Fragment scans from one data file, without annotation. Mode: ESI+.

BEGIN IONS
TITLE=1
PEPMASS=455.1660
59.061 100
197.116 91
END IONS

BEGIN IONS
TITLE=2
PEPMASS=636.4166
94.929 11
112.896 36
618.473 10
636.417 100
END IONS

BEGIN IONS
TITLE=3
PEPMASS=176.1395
58.065 24
86.060 13
90.056 14
94.065 30
99.044 19
105.071 34
107.049 22
118.086 31
158.030 24
176.143 100
END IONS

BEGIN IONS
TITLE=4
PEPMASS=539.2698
121.101 3
148.069 7
184.097 2
201.880 2
481.261 57
482.263 6
539.270 100
END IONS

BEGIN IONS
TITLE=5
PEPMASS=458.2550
59.060 100
65.039 40
89.051 34
91.056 34
107.086 38
119.086 30
127.039 35
135.080 69
END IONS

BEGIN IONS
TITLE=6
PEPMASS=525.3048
59.060 44
248.128 100
467.227 70
END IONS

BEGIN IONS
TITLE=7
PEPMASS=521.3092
113.060 96
122.034 31
187.076 100
196.042 58
END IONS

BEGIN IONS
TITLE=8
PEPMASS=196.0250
54.034 6
112.076 10
135.040 15
136.022 10
150.091 10
151.123 8
179.118 10
196.025 100
END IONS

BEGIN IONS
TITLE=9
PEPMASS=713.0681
71.040 10
88.063 32
105.092 23
179.041 100
183.996 11
194.069 17
249.061 56
340.047 35
342.046 16
425.076 40
452.763 16
END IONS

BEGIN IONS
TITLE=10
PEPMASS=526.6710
89.059 36
112.896 35
114.893 100
END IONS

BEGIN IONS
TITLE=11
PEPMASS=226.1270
81.070 7
96.089 2
165.136 5
166.094 19
184.105 9
226.127 100
END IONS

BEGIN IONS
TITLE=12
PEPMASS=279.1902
69.033 100
83.049 43
111.117 38
123.080 50
139.075 48
149.132 45
151.075 42
163.075 79
174.091 64
223.170 44
233.816 47
261.147 35
END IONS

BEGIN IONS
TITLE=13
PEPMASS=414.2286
59.060 38
119.086 100
134.068 30
137.059 35
END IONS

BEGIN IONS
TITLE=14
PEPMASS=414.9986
73.047 100
119.085 18
196.945 10
216.123 21
241.969 11
251.985 13
281.012 34
299.025 19
308.971 22
325.004 49
326.966 45
343.014 5
344.991 10
369.006 14
387.017 15
END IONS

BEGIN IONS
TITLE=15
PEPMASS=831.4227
64.927 25
79.054 81
84.960 59
129.102 29
147.066 44
210.160 76
359.074 100
361.934 63
454.793 83
531.713 53
688.973 84
END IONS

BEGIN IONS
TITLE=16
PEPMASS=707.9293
120.003 12
158.963 8
164.030 100
300.004 5
END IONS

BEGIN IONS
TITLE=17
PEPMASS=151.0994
136.076 80
151.099 100
END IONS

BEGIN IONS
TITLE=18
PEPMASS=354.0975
59.060 62
121.032 19
156.991 16
159.007 100
160.012 21
161.017 14
163.031 24
164.038 65
202.997 20
208.029 12
212.209 22
212.879 23
230.044 20
247.077 14
290.178 12
334.042 16
336.067 23
348.085 30
END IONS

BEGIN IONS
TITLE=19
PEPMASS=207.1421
57.033 4
85.028 100
148.068 31
207.143 87
END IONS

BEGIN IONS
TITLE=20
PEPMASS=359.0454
75.043 53
88.076 31
106.086 100
137.057 70
146.995 58
163.039 44
171.985 30
197.093 72
239.100 33
253.038 44
254.004 68
311.043 61
323.047 53
341.379 25
END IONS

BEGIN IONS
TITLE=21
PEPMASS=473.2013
59.063 85
72.044 20
149.973 15
178.118 25
473.201 100
END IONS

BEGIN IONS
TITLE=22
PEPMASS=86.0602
85.969 8
86.036 2
86.060 80
86.096 100
END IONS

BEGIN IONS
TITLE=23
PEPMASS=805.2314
91.054 79
214.917 100
236.161 30
333.902 19
369.891 50
408.855 27
471.759 49
471.864 46
559.805 92
587.843 99
END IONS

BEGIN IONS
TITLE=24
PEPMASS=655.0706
169.061 100
315.132 19
495.266 25
495.318 14
605.284 7
END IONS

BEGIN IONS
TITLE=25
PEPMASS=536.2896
73.047 19
91.060 15
113.107 30
147.066 61
149.045 84
251.108 22
281.051 100
285.010 23
299.062 82
326.965 20
341.020 11
341.048 31
380.765 10
END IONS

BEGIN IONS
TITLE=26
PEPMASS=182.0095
55.054 11
77.039 7
95.973 5
99.935 8
113.963 9
182.010 100
END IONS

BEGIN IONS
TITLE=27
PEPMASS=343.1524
117.071 34
136.211 41
170.072 29
326.984 100
END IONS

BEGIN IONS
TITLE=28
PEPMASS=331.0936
89.079 14
124.007 26
139.017 4
141.034 16
181.088 4
184.099 4
185.023 100
191.039 6
203.034 28
216.028 11
227.144 6
240.988 5
266.821 6
295.070 7
313.081 21
313.252 4
END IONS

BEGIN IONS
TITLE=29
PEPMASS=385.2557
59.060 100
165.052 10
175.131 21
205.145 25
END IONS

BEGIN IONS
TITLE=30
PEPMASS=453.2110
57.070 65
85.065 76
281.060 64
453.212 100
END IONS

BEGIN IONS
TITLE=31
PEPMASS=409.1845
80.049 47
89.059 68
133.086 45
193.084 64
194.099 82
198.179 40
291.150 52
292.156 100
409.186 20
END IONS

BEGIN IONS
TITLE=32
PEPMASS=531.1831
101.079 32
142.076 75
159.082 22
206.093 54
258.024 28
309.033 16
345.243 67
402.102 33
413.172 100
490.152 71
END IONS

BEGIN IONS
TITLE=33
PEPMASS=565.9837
73.046 21
90.977 16
135.101 16
158.964 48
209.176 13
226.045 7
226.951 17
248.028 100
END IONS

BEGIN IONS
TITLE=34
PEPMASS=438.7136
73.028 8
112.896 100
122.924 18
171.081 7
247.123 26
END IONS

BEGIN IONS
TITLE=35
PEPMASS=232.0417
54.035 58
58.065 58
70.065 21
97.076 74
121.966 44
142.070 49
145.957 68
160.968 64
174.002 23
201.995 20
232.044 100
END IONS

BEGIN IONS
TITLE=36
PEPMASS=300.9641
87.043 36
112.099 77
113.107 57
139.087 100
144.121 39
144.910 65
147.117 32
170.031 57
228.106 63
255.028 34
283.067 58
283.247 84
END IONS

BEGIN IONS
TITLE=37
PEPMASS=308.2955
55.054 1
58.065 1
69.070 1
71.086 1
83.085 2
108.088 1
124.087 1
130.074 2
139.111 1
139.148 1
162.112 1
180.122 1
191.093 1
202.159 1
258.281 2
267.000 2
290.176 2
308.295 100
END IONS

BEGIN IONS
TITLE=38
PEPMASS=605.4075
59.049 94
59.061 100
60.081 56
70.030 35
80.049 56
93.070 95
98.060 32
99.043 55
109.101 75
115.075 43
240.148 62
421.142 68
493.247 42
588.105 37
END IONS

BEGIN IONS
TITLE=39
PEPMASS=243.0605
144.102 100
END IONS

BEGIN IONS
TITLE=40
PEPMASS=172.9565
61.039 41
79.029 6
81.046 11
90.903 100
114.979 6
131.930 74
132.990 6
138.063 4
149.940 15
151.076 6
156.138 9
END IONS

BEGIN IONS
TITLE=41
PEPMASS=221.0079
67.029 62
73.046 83
80.049 27
95.086 30
100.024 100
138.091 53
147.080 34
161.132 45
161.971 45
189.130 41
197.991 34
203.125 43
END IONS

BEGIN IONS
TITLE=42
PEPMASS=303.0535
167.079 100
177.164 5
194.966 6
END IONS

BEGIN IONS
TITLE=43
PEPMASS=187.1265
144.102 100
145.105 8
END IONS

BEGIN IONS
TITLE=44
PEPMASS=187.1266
60.064 100
69.033 4
83.049 5
88.021 36
187.126 20
END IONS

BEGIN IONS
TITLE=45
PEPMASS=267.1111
114.893 100
189.093 33
207.077 49
213.163 57
END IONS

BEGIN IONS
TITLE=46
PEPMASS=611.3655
57.070 54
59.060 4
153.069 5
311.084 4
327.078 12
383.141 69
387.115 34
439.203 77
443.178 66
443.249 6
495.266 41
499.240 100
500.242 4
END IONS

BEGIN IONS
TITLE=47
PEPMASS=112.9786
56.081 77
84.080 100
END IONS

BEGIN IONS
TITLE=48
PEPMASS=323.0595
117.085 36
139.068 5
181.170 6
206.981 100
224.992 10
236.000 4
287.084 7
305.093 4
306.278 5
END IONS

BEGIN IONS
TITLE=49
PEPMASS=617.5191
58.065 100
112.896 85
114.892 89
115.106 48
142.142 36
144.102 46
333.741 32
END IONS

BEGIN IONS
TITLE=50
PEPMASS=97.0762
55.049 1
80.013 2
97.076 100
END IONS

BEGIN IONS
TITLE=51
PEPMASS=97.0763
52.018 1
80.013 7
97.076 100
END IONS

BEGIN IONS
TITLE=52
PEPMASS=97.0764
70.066 1
80.013 1
97.076 100
END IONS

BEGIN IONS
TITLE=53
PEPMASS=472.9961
59.060 100
415.212 8
END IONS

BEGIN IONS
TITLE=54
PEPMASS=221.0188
55.054 11
75.044 11
91.125 7
121.101 10
143.085 4
146.981 9
204.101 6
221.019 100
END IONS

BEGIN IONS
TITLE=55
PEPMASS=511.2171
368.032 100
END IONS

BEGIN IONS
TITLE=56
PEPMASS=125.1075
69.046 1
97.065 2
125.107 100
END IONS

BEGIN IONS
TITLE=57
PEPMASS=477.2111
71.086 89
137.057 100
161.096 82
195.101 46
231.096 46
304.044 95
END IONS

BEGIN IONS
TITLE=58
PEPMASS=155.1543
112.053 52
155.154 100
END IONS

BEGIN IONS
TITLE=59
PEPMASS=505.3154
77.060 44
83.050 68
107.085 77
153.127 54
161.097 57
266.247 49
326.965 69
342.016 100
447.387 83
END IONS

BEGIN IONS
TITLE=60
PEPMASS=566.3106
86.096 20
184.073 100
191.155 4
END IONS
